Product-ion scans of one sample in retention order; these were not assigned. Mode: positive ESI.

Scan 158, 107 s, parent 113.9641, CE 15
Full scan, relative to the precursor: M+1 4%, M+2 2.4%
52.008 29
55.999 19
72.937 66
77.015 22
87.027 23
93.858 48
99.925 18
100.008 19
100.905 27
102.034 100

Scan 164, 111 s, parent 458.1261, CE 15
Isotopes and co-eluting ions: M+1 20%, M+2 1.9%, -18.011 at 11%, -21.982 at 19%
86.965 37
110.060 33
110.903 42
115.050 64
189.105 48
199.987 31
222.123 32
225.082 32
234.107 31
244.003 36
252.961 32
275.132 33
297.827 41
309.183 34
319.738 29
323.131 31
335.847 32
337.089 100
337.095 37
338.709 32
339.230 41
354.057 61
355.226 30
356.748 30
362.743 35
365.714 32
378.799 31
380.090 47
423.033 47
423.249 43
431.466 30
432.875 63
436.235 32
440.112 51
445.999 38
454.315 38

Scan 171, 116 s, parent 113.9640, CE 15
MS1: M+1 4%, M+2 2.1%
72.938 100
73.093 41

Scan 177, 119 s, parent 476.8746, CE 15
112.088 74
129.067 44
164.055 35
223.817 36
232.746 38
237.043 40
254.988 41
255.052 35
268.075 46
281.047 35
315.793 71
325.205 39
340.125 35
349.130 36
349.801 48
356.191 44
365.037 71
375.201 84
387.162 41
396.686 39
396.714 39
399.153 51
410.155 49
412.826 60
419.161 73
420.711 53
421.216 44
422.214 40
425.094 35
427.859 35
460.536 37
465.189 49
468.038 37
471.535 76
472.208 42
476.875 100

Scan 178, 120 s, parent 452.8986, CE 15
55.042 34
60.056 32
70.063 60
138.075 44
142.171 33
151.041 62
155.072 47
155.118 56
166.098 41
173.080 33
175.118 37
203.028 34
217.095 40
227.084 40
227.102 49
236.095 38
240.856 38
245.103 43
277.049 100
280.082 51
293.162 63
298.999 33
316.149 40
322.790 40
323.138 54
326.105 54
339.200 43
358.182 36
370.700 33
373.201 41
378.701 63
382.167 34
429.110 37
435.225 48
437.936 34
444.669 54

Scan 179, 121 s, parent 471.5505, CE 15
86.097 79
151.086 48
163.057 93
183.136 61
195.081 54
195.118 57
211.122 52
254.126 87
261.126 53
271.097 53
271.971 49
272.102 63
275.968 69
283.117 47
290.128 69
303.144 69
308.015 46
321.782 46
366.136 46
385.666 69
398.163 49
399.717 52
402.185 85
410.175 50
413.453 79
416.081 47
418.867 63
419.194 95
427.856 100
447.540 55
454.553 51
456.205 55
458.187 52
461.869 70
464.779 49
465.880 52

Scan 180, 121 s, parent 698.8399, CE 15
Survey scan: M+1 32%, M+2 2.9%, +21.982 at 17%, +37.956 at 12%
111.047 5
152.060 4
158.039 7
292.135 5
359.734 5
380.156 7
465.876 5
472.397 5
487.708 4
532.099 5
556.274 4
565.626 4
587.896 8
595.294 5
595.797 5
604.306 7
604.787 6
613.808 7
616.306 5
625.302 9
625.312 6
625.822 12
626.311 5
633.784 7
634.816 9
638.166 5
655.664 4
667.345 5
681.846 6
682.831 6
682.851 6
690.320 7
691.315 4
691.849 4
692.337 7
698.840 100

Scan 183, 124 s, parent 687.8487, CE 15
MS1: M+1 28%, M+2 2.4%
70.064 7
136.060 9
229.132 8
310.176 7
455.059 7
515.293 7
517.170 12
526.015 11
550.269 10
558.646 8
559.737 8
574.786 7
586.785 10
588.283 8
596.281 11
600.275 7
602.558 14
607.349 8
612.332 11
614.834 7
616.293 7
622.294 7
623.336 10
623.616 7
644.320 9
646.330 9
650.587 10
664.098 7
665.675 9
669.489 8
670.443 10
672.587 7
675.642 7
679.084 8
686.288 7
687.845 100

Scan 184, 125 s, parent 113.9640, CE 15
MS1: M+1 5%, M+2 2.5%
80.931 100

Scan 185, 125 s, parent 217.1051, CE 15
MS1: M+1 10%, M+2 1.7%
97.931 95
107.047 49
111.042 41
112.994 100
115.089 82
117.057 76
118.917 49
123.069 56
132.044 51
133.058 50
133.982 51
136.933 61
140.895 72
143.909 54
144.080 38
148.113 87
150.914 49
156.080 59
158.094 46
160.141 36
173.105 44
186.111 44
187.127 77
188.132 59
202.981 90
217.105 54

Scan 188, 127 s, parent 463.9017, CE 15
70.893 53
74.060 39
76.894 46
84.081 51
86.098 58
86.991 49
102.121 100
110.069 49
112.088 46
114.057 56
129.066 67
132.910 50
142.124 60
147.990 42
178.209 79
187.144 50
212.837 43
214.260 50
217.078 42
221.999 44
239.149 82
304.356 40
305.216 50
340.379 47
342.207 63
348.090 47
348.730 60
367.209 44
375.197 72
375.726 44
407.115 44
415.987 46
428.112 44
432.375 54
457.221 52
460.991 40

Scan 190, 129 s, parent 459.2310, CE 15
70.065 100
84.045 38
94.065 48
110.072 99
112.087 38
125.032 29
129.102 38
132.081 33
136.063 32
136.081 41
152.035 35
155.084 59
159.117 60
162.104 47
163.054 29
171.040 37
195.148 30
212.103 36
215.138 43
221.110 39
235.120 44
236.125 42
238.078 29
251.113 42
270.815 31
283.143 49
293.348 39
298.107 35
312.037 36
316.056 39
320.129 38
321.118 33
342.733 31
412.719 55
420.219 50
438.366 43

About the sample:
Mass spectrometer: Waters SYNAPT G2-S
